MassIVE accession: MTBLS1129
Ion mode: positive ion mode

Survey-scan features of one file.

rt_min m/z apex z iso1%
7.69 820.513 1.0e4 1 39
7.69 335.162 1.0e4 - -
7.69 546.487 9.8e3 1 40
7.69 577.518 8.3e3 1 38
7.69 796.513 7.8e3 - -
7.69 783.068 6.8e3 - -
7.69 179.142 6.5e3 - -
7.69 221.227 6.1e3 - -
7.69 338.339 5.9e3 - -
7.69 780.831 5.4e3 - -
7.69 711.537 5.3e3 1 34
7.69 461.186 5.1e3 - -
7.69 743.556 4.9e3 - -
7.69 721.472 4.9e3 - -
7.69 941.607 4.4e3 1 51
7.69 693.444 4.3e3 - -
7.69 872.536 3.9e3 - -
7.70 798.538 2.1e4 1 21
7.70 393.196 1.2e4 1 16
7.70 792.585 9.2e3 - -
7.70 341.159 7.3e3 - -
7.70 878.581 5.2e3 1 41
7.70 814.633 4.5e3 - -
7.70 818.593 4.1e3 - -
7.70 473.141 4.0e3 - -
7.70 822.526 5.5e3 - -
7.71 379.279 7.0e3 1 20
7.71 441.253 7.6e3 1 29
7.71 266.254 5.1e3 - -
7.72 429.296 1.6e4 1 23
7.72 363.266 7.2e3 2 40
7.73 407.315 1.3e4 1 26
7.73 716.547 4.3e3 1 64
7.73 689.414 4.3e3 - -
7.73 649.469 9.7e3 1 35
7.73 494.317 8.4e3 - -
7.73 538.343 7.7e3 1 23
7.73 713.445 5.6e3 1 35
7.73 308.296 5.1e3 1 23
7.74 353.265 2.8e4 - -
7.74 350.257 1.4e4 2 41
7.74 239.237 7.5e3 1 25
7.74 205.633 6.3e3 2 30
7.74 359.241 4.4e3 - -
7.74 185.117 8.5e3 - -
7.74 399.257 7.2e3 - -
7.76 672.521 5.1e3 1 33
7.77 343.285 7.5e3 - -
7.78 705.523 1.2e4 - -
7.78 217.104 4.9e3 - -
7.78 628.498 6.4e3 - -
7.78 196.312 4.0e3 - -
7.79 510.354 1.6e4 1 21
7.79 210.127 5.7e3 - -
7.80 338.338 4.7e3 - -
7.80 197.172 2.1e4 - -
7.80 584.471 7.1e3 1 32
7.80 574.385 7.1e3 1 30
7.81 552.401 1.6e4 1 24
7.81 199.188 7.5e3 - -
7.81 375.225 1.7e4 - -
7.81 331.262 1.5e4 1 21
7.82 425.275 6.6e3 1 28
7.82 247.241 2.9e4 1 18
7.82 441.251 2.8e4 1 21
7.82 376.273 1.5e4 2 48
7.82 442.251 6.5e3 - -
7.82 540.445 6.4e3 1 35
7.82 385.260 4.5e3 2 51
7.82 481.203 4.1e3 - -
7.82 554.419 4.0e3 2 61
7.83 362.236 5.4e3 - -
7.83 227.627 4.6e3 2 33
7.83 545.402 3.9e3 1 48
7.83 536.370 3.3e4 - -
7.83 558.351 1.2e4 - -
7.84 401.239 4.2e3 - -
7.84 578.416 1.1e4 1 22
7.84 501.374 5.0e3 1 36
7.85 512.502 1.7e4 1 30
7.85 701.494 5.1e3 - -
7.85 496.421 4.9e3 1 23
7.85 289.250 4.9e3 - -
7.85 600.399 4.1e3 1 40
7.85 351.226 1.2e4 1 21
7.85 366.188 4.8e3 - -
7.86 345.209 5.4e3 1 25
7.86 457.346 4.8e3 1 34
7.87 559.130 1.1e4 1 47
7.87 371.099 8.9e3 1 32
7.87 355.069 6.7e3 1 31
7.88 165.990 7.8e3 - -
7.88 387.303 5.1e3 - -
7.89 98.961 1.3e4 - -
7.89 100.957 5.1e3 - -
7.89 99.513 9.3e3 - -
7.89 755.530 4.1e3 - -
7.89 334.308 4.0e3 1 29
7.90 142.988 5.5e3 - -
7.90 90.507 3.1e4 - -
